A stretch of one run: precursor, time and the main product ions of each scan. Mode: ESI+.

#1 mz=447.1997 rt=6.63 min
Mass | Int.
:-: | :-:
327.160 | 502
341.177 | 700
355.155 | 604
369.171 | 738
383.188 | 712
387.184 | 820
401.199 | 552
411.177 | 614
415.179 | 512
429.190 | 1000

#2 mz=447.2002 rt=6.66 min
Mass | Int.
:-: | :-:
327.158 | 63
341.174 | 69
351.159 | 77
369.169 | 67
383.184 | 106
383.222 | 62
401.194 | 91
411.177 | 61
429.189 | 87
447.207 | 1000

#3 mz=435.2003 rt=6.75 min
Mass | Int.
:-: | :-:
311.165 | 643
329.176 | 525
339.161 | 763
357.171 | 878
371.188 | 702
375.183 | 559
389.201 | 572
399.179 | 534
403.176 | 598
417.190 | 1000

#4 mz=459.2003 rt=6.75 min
Mass | Int.
:-: | :-:
51.018 | 43
51.022 | 63
353.173 | 47
381.172 | 42
395.184 | 50
399.181 | 58
427.176 | 41
441.183 | 83
441.239 | 60
459.203 | 1000

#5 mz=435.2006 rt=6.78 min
Mass | Int.
:-: | :-:
311.164 | 587
315.159 | 570
329.175 | 668
339.160 | 750
357.171 | 795
371.187 | 876
375.185 | 580
391.169 | 525
403.174 | 618
417.189 | 1000

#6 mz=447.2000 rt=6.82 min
Mass | Int.
:-: | :-:
323.165 | 67
341.175 | 84
351.159 | 63
369.171 | 92
383.182 | 66
387.182 | 78
401.195 | 75
403.171 | 59
429.189 | 124
447.205 | 1000

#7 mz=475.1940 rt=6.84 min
Mass | Int.
:-: | :-:
369.169 | 43
383.186 | 41
411.217 | 37
415.171 | 56
429.236 | 46
431.207 | 42
443.167 | 47
457.185 | 61
457.230 | 54
475.190 | 1000

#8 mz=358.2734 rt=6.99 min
Mass | Int.
:-: | :-:
256.139 | 15
298.113 | 16
298.149 | 32
298.185 | 16
312.165 | 33
326.137 | 35
330.174 | 19
340.159 | 34
340.195 | 35
358.273 | 1000

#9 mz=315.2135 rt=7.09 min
Mass | Int.
:-: | :-:
227.142 | 9
241.121 | 11
255.101 | 10
255.137 | 21
269.115 | 10
269.153 | 23
287.164 | 11
297.148 | 20
297.184 | 13
315.214 | 1000

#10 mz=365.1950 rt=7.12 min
Mass | Int.
:-: | :-:
217.122 | 339
287.128 | 355
287.162 | 359
301.178 | 583
305.136 | 378
319.156 | 323
329.173 | 396
347.149 | 367
347.184 | 802
365.200 | 1000

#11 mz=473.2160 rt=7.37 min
Mass | Int.
:-: | :-:
325.142 | 47
367.190 | 45
377.174 | 59
395.184 | 56
409.199 | 43
429.186 | 46
441.191 | 61
455.198 | 105
455.248 | 52
473.219 | 1000

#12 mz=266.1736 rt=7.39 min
Mass | Int.
:-: | :-:
61.064 | 5
121.138 | 5
128.039 | 5
164.116 | 6
203.142 | 6
223.110 | 5
228.927 | 5
238.127 | 11
266.172 | 1000

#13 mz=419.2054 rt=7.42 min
Mass | Int.
:-: | :-:
313.178 | 771
323.163 | 618
341.174 | 1000
355.190 | 839
359.145 | 695
359.187 | 935
373.201 | 875
387.181 | 619
401.161 | 699
401.201 | 940

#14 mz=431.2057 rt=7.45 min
Mass | Int.
:-: | :-:
343.154 | 57
343.191 | 56
353.174 | 96
367.189 | 69
371.183 | 64
385.200 | 87
387.174 | 59
399.181 | 63
413.193 | 108
431.210 | 1000

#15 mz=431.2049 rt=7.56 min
Mass | Int.
:-: | :-:
353.176 | 60
367.191 | 67
371.188 | 77
385.202 | 67
387.175 | 54
387.215 | 63
399.183 | 50
413.195 | 110
413.239 | 61
431.209 | 1000

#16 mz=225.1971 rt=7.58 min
Mass | Int.
:-: | :-:
100.112 | 122
143.118 | 21
225.196 | 1000

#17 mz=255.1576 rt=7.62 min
Mass | Int.
:-: | :-:
195.116 | 297
199.111 | 209
209.132 | 340
213.091 | 233
213.127 | 320
227.107 | 378
227.143 | 323
237.023 | 222
237.128 | 257
255.156 | 1000

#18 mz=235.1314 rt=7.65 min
Mass | Int.
:-: | :-:
175.111 | 10
175.148 | 13
189.127 | 9
207.116 | 10
215.044 | 8
217.120 | 8
217.159 | 11
220.123 | 8
223.048 | 9
235.130 | 1000

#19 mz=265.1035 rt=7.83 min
Mass | Int.
:-: | :-:
100.075 | 275
191.105 | 20
205.122 | 20
219.100 | 33
219.139 | 19
237.091 | 23
237.127 | 50
247.133 | 23
247.168 | 28
265.101 | 1000

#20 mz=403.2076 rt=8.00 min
Mass | Int.
:-: | :-:
297.151 | 646
325.179 | 787
339.194 | 660
343.152 | 629
343.189 | 793
357.204 | 973
357.242 | 738
371.146 | 694
385.162 | 636
385.200 | 1000

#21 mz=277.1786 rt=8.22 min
Mass | Int.
:-: | :-:
149.023 | 164
175.075 | 25
203.070 | 22
217.122 | 9
259.168 | 9
277.177 | 1000

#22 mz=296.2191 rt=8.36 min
Mass | Int.
:-: | :-:
74.015 | 19
98.007 | 19
191.143 | 22
205.158 | 20
208.134 | 28
223.204 | 20
272.061 | 19
278.214 | 30
278.241 | 28
296.217 | 1000

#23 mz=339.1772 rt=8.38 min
Mass | Int.
:-: | :-:
185.113 | 16
251.142 | 11
265.160 | 10
279.133 | 17
293.153 | 17
293.190 | 10
311.164 | 11
321.147 | 14
321.184 | 18
339.177 | 1000

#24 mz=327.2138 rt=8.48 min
Mass | Int.
:-: | :-:
98.984 | 276
159.080 | 300
185.095 | 543
267.137 | 286
267.173 | 464
281.153 | 284
295.133 | 188
309.154 | 299
309.179 | 280
327.217 | 1000

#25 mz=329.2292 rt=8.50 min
Mass | Int.
:-: | :-:
98.984 | 15
255.139 | 14
268.263 | 172
269.116 | 13
269.153 | 29
283.168 | 25
301.181 | 12
311.164 | 34
311.201 | 12
329.230 | 1000

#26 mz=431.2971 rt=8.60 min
Mass | Int.
:-: | :-:
133.100 | 22
311.163 | 24
325.180 | 22
339.160 | 23
353.210 | 26
371.184 | 24
387.215 | 25
413.194 | 31
413.234 | 24
431.294 | 1000

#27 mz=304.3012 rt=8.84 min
Mass | Int.
:-: | :-:
91.054 | 60
212.237 | 111
213.240 | 12
304.299 | 1000

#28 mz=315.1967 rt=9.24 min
Mass | Int.
:-: | :-:
187.111 | 839
199.111 | 43
227.142 | 49
269.189 | 141
315.194 | 1000

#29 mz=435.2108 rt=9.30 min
Mass | Int.
:-: | :-:
115.075 | 100
146.981 | 156
203.044 | 73
221.054 | 88
321.142 | 1000
389.106 | 63
407.117 | 188
412.122 | 278
430.133 | 193

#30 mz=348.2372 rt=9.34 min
Mass | Int.
:-: | :-:
93.113 | 389
98.007 | 348
108.000 | 371
152.150 | 423
192.960 | 393
272.735 | 415
289.216 | 627
316.190 | 1000
323.269 | 402
331.228 | 400

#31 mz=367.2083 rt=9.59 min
Mass | Int.
:-: | :-:
145.101 | 12
183.062 | 293
193.159 | 16
225.110 | 12
307.189 | 42
335.168 | 13
349.217 | 22
364.161 | 12
367.210 | 1000

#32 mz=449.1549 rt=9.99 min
Mass | Int.
:-: | :-:
133.065 | 59
383.097 | 142
403.122 | 220
408.127 | 55
421.133 | 1000
426.138 | 399
444.149 | 384

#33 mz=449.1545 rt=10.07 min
Mass | Int.
:-: | :-:
133.064 | 503
319.172 | 135
361.306 | 52
383.096 | 185
403.121 | 260
408.129 | 56
421.132 | 1000
426.137 | 260
431.312 | 133
444.149 | 228

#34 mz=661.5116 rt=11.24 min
Mass | Int.
:-: | :-:
154.078 | 9
210.185 | 13
242.211 | 9
280.187 | 47
404.312 | 172
405.318 | 16
462.317 | 209
463.324 | 16
645.789 | 9
661.510 | 1000

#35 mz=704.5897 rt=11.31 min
Mass | Int.
:-: | :-:
55.911 | 57
267.902 | 56
335.905 | 63
430.295 | 135
431.365 | 156
475.509 | 59
505.393 | 216
568.717 | 73
576.461 | 135
704.594 | 1000

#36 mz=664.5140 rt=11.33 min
Mass | Int.
:-: | :-:
96.006 | 61
194.827 | 63
250.177 | 49
431.362 | 143
465.322 | 164
495.271 | 151
496.269 | 426
551.331 | 84
552.328 | 198
664.522 | 1000

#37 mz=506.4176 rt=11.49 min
Mass | Int.
:-: | :-:
250.177 | 20
506.416 | 1000

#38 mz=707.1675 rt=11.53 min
Mass | Int.
:-: | :-:
127.084 | 41
238.869 | 42
250.176 | 47
323.042 | 41
335.823 | 48
339.310 | 42
582.853 | 43
639.490 | 42
674.550 | 72
707.166 | 1000

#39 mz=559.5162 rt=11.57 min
Mass | Int.
:-: | :-:
62.169 | 49
559.515 | 1000

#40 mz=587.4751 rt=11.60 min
Mass | Int.
:-: | :-:
190.152 | 17
231.285 | 17
252.156 | 171
312.369 | 20
320.693 | 18
341.202 | 18
352.826 | 18
378.301 | 33
574.571 | 20
587.476 | 1000

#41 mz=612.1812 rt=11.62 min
Mass | Int.
:-: | :-:
91.057 | 405
167.055 | 281
239.094 | 528
241.092 | 247
299.061 | 358
301.059 | 325
355.069 | 607
356.069 | 374
357.067 | 1000
375.078 | 211

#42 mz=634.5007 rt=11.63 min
Mass | Int.
:-: | :-:
266.172 | 67
281.172 | 131
376.318 | 783
377.321 | 94
634.501 | 1000

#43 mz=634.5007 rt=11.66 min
Mass | Int.
:-: | :-:
266.171 | 112
281.171 | 89
376.318 | 671
634.501 | 1000

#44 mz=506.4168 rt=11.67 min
Mass | Int.
:-: | :-:
250.177 | 12
506.416 | 1000

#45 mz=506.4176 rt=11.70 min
Mass | Int.
:-: | :-:
250.178 | 10
506.416 | 1000

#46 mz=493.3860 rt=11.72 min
Mass | Int.
:-: | :-:
76.020 | 26
147.921 | 26
180.070 | 26
210.184 | 124
227.210 | 44
270.768 | 26
381.263 | 27
433.364 | 197
453.987 | 26
493.386 | 1000

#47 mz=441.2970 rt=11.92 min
Mass | Int.
:-: | :-:
79.888 | 11
99.037 | 12
142.937 | 28
171.004 | 22
189.014 | 20
283.736 | 13
315.155 | 217
385.274 | 13
399.908 | 15
441.300 | 1000

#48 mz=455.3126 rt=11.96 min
Mass | Int.
:-: | :-:
141.127 | 33
171.005 | 46
175.015 | 14
189.016 | 25
315.156 | 254
329.137 | 21
329.171 | 107
357.170 | 13
387.179 | 82
455.317 | 1000

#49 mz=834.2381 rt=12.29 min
Mass | Int.
:-: | :-:
91.057 | 274
167.055 | 597
239.094 | 811
299.061 | 1000
300.061 | 347
301.059 | 434
355.069 | 792
356.070 | 369
357.067 | 543
359.027 | 438

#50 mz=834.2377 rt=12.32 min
Mass | Int.
:-: | :-:
91.057 | 293
167.055 | 608
239.094 | 848
299.061 | 1000
300.061 | 357
301.059 | 440
355.069 | 819
356.070 | 362
357.067 | 610
359.027 | 386

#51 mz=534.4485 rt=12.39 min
Mass | Int.
:-: | :-:
250.178 | 16
534.447 | 1000

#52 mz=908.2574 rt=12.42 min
Mass | Int.
:-: | :-:
167.055 | 589
225.043 | 397
239.094 | 987
240.095 | 305
299.061 | 740
355.068 | 647
357.065 | 336
359.027 | 1000
360.028 | 512
361.025 | 617

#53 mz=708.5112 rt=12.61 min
Mass | Int.
:-: | :-:
55.029 | 50
439.204 | 86
495.264 | 1000
551.326 | 900
607.389 | 376

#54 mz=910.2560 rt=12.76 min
Mass | Int.
:-: | :-:
91.057 | 429
167.055 | 616
239.094 | 766
299.061 | 548
300.062 | 420
301.059 | 526
357.067 | 592
359.027 | 661
360.029 | 531
361.025 | 1000

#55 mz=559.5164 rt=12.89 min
Mass | Int.
:-: | :-:
385.177 | 6
559.515 | 1000

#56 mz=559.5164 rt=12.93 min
Mass | Int.
:-: | :-:
558.515 | 13
559.393 | 126
559.443 | 31
559.515 | 1000

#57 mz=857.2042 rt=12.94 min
Mass | Int.
:-: | :-:
114.969 | 43
183.005 | 43
298.157 | 46
389.843 | 45
561.488 | 63
562.494 | 137
576.750 | 44
599.506 | 95
600.500 | 141
857.201 | 1000

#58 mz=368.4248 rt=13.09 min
Mass | Int.
:-: | :-:
339.212 | 5
353.226 | 6
368.424 | 1000

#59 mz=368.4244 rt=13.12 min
Mass | Int.
:-: | :-:
325.195 | 6
339.211 | 6
353.226 | 7
368.424 | 1000

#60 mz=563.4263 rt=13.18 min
Mass | Int.
:-: | :-:
76.055 | 19
90.022 | 15
91.920 | 16
113.129 | 17
127.944 | 15
180.798 | 15
289.707 | 16
323.181 | 24
421.236 | 18
563.422 | 1000

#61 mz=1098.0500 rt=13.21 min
Mass | Int.
:-: | :-:
56.006 | 67
132.846 | 69
158.118 | 64
256.244 | 64
353.256 | 63
540.041 | 108
559.514 | 626
560.519 | 1000
561.519 | 548
618.147 | 70

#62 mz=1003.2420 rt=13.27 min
Mass | Int.
:-: | :-:
118.099 | 99
309.359 | 88
394.298 | 89
455.888 | 89
485.673 | 90
517.822 | 93
553.821 | 94
655.929 | 88
893.270 | 87
1003.236 | 1000

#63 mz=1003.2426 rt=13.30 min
Mass | Int.
:-: | :-:
59.025 | 135
59.034 | 121
60.024 | 121
74.101 | 128
246.099 | 120
272.030 | 118
277.130 | 130
715.794 | 134
854.059 | 143
1003.242 | 1000

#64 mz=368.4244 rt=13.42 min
Mass | Int.
:-: | :-:
368.151 | 7
368.248 | 117
368.334 | 107
368.388 | 79
368.424 | 1000

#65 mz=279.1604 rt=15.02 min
Mass | Int.
:-: | :-:
68.959 | 96
149.023 | 1000
185.031 | 106
205.085 | 159
219.102 | 219
233.119 | 106
244.061 | 111
261.112 | 161
273.240 | 102
279.161 | 371

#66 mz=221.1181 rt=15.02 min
Mass | Int.
:-: | :-:
137.059 | 29
147.080 | 27
161.095 | 27
165.054 | 526
175.111 | 50
179.106 | 363
193.121 | 34
203.069 | 32
203.106 | 110
221.116 | 1000

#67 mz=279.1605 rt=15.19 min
Mass | Int.
:-: | :-:
73.006 | 247
123.115 | 206
132.172 | 202
149.023 | 1000
176.008 | 350
221.961 | 314
240.215 | 202
261.147 | 317
273.128 | 250
279.160 | 592

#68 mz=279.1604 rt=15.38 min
Mass | Int.
:-: | :-:
94.117 | 167
127.156 | 169
149.023 | 1000
167.033 | 184
191.106 | 321
204.044 | 176
205.121 | 171
234.112 | 251
261.148 | 192
279.161 | 504

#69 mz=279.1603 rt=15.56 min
Mass | Int.
:-: | :-:
76.871 | 154
149.023 | 1000
167.034 | 308
183.866 | 154
203.865 | 155
204.044 | 155
219.101 | 282
233.117 | 157
279.162 | 376

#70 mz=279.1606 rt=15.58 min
Mass | Int.
:-: | :-:
97.064 | 152
149.023 | 1000
152.028 | 189
159.117 | 162
167.032 | 283
172.040 | 174
205.084 | 288
233.115 | 299
257.131 | 157
279.162 | 270

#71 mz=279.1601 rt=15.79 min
Mass | Int.
:-: | :-:
100.080 | 250
149.023 | 1000
167.032 | 267
191.108 | 169
199.011 | 163
219.100 | 323
233.116 | 543
261.112 | 413
267.051 | 165
279.159 | 329

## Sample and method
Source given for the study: environmental samples
Acquired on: Q Exactive
Study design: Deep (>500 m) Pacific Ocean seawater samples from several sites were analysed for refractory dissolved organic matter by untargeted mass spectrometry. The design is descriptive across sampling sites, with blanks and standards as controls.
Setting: GOSHIP cruise, Pacific, deep water (>500 m)
Material: deep seawater dissolved organic matter
Title: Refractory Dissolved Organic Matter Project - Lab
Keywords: dissolved organic matter
